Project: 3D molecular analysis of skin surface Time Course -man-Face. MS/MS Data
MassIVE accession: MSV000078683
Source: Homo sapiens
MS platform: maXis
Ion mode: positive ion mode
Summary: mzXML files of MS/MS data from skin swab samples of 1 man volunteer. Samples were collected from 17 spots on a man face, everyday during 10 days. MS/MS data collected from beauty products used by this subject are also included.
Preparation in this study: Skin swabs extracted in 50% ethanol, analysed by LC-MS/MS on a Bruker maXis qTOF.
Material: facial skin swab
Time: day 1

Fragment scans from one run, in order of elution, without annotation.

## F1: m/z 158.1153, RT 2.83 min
40-100%: 97.972 106.994 115.053
10-40%: 113.963

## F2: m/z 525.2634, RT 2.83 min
40-100%: 120.079 137.056 181.044 191.886 219.104 228.163 261.168 267.154 279.181 280.170 301.709 345.167 386.984 392.172 395.139 410.791 425.187 449.508 479.239 500.483 519.812 521.392

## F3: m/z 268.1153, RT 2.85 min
40-100%: 149.100 226.107 249.109 268.117
10-40%: 115.054 116.061 125.132 125.910 141.063 143.127 144.052 180.953 195.095 197.130 202.090 209.113 214.110 229.215 231.137 247.023 251.094 263.897

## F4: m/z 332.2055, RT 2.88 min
40-100%: 107.066 123.115 137.068 139.996 219.135 227.055 245.054 249.066 255.046 256.109 267.150 272.019 287.135 289.064 314.206 330.206
10-40%: 241.070 258.762 272.071 278.135 295.139 329.226

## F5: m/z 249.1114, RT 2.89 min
40-100%: 141.096 187.089 249.114
10-40%: 131.054 131.088 141.077 143.096 145.062 158.962 159.082 161.044 171.109 171.983 178.988 185.037 187.070 205.191 214.940 229.211 232.114 242.781 247.067

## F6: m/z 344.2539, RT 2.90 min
40-100%: 185.163 213.158 229.157 342.231
10-40%: 112.994 142.138 163.065 171.078 177.020 181.049 186.168 192.066 207.083 215.139 227.169 231.167 233.160 245.191 250.108 324.236 338.177 341.211

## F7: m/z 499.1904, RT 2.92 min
40-100%: 396.679 447.730 456.489 483.479 491.936 499.187
10-40%: 118.974 157.093 183.055 229.150 249.114 283.079 313.099 315.081 341.166 364.092 387.266 432.081 481.119 485.420 497.242 497.411

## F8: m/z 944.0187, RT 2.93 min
40-100%: 225.149 326.948 441.209 519.132 565.512 576.703 603.197 603.251 605.115 611.270 618.138 626.205 646.159 675.437 767.284 821.110 841.129 857.205 865.658 899.942 900.790 940.951

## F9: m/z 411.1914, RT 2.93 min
40-100%: 112.950 249.156 262.776 368.125 391.165 409.215
10-40%: 149.971 187.065 199.099 211.147 256.127 282.196 311.242 351.205 359.232 370.037 372.207 383.102 409.175 409.252 411.195
0-10%: 249.180

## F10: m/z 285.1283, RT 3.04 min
40-100%: 285.130
10-40%: 109.100 113.060 114.968 122.013 123.079 133.066 194.007 194.137 197.071 201.194 219.991 283.134
0-10%: 78.894 103.061 107.086 123.033 207.902 247.129 251.169 257.236 257.272

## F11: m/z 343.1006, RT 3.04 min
40-100%: 130.121 181.048 182.052 213.160
10-40%: 97.024 109.027 132.102 145.040 153.055 183.111 185.172 186.166 193.043 206.994 231.163 240.020 244.185 305.207 325.091 327.246 341.179 341.269

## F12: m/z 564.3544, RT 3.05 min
40-100%: 159.122 175.970 249.161 255.007 264.119 271.090 282.189 296.165 309.166 329.161 360.678 393.222 454.921 457.208 462.770 482.154 496.267 505.130 505.169 547.327 548.336 561.146
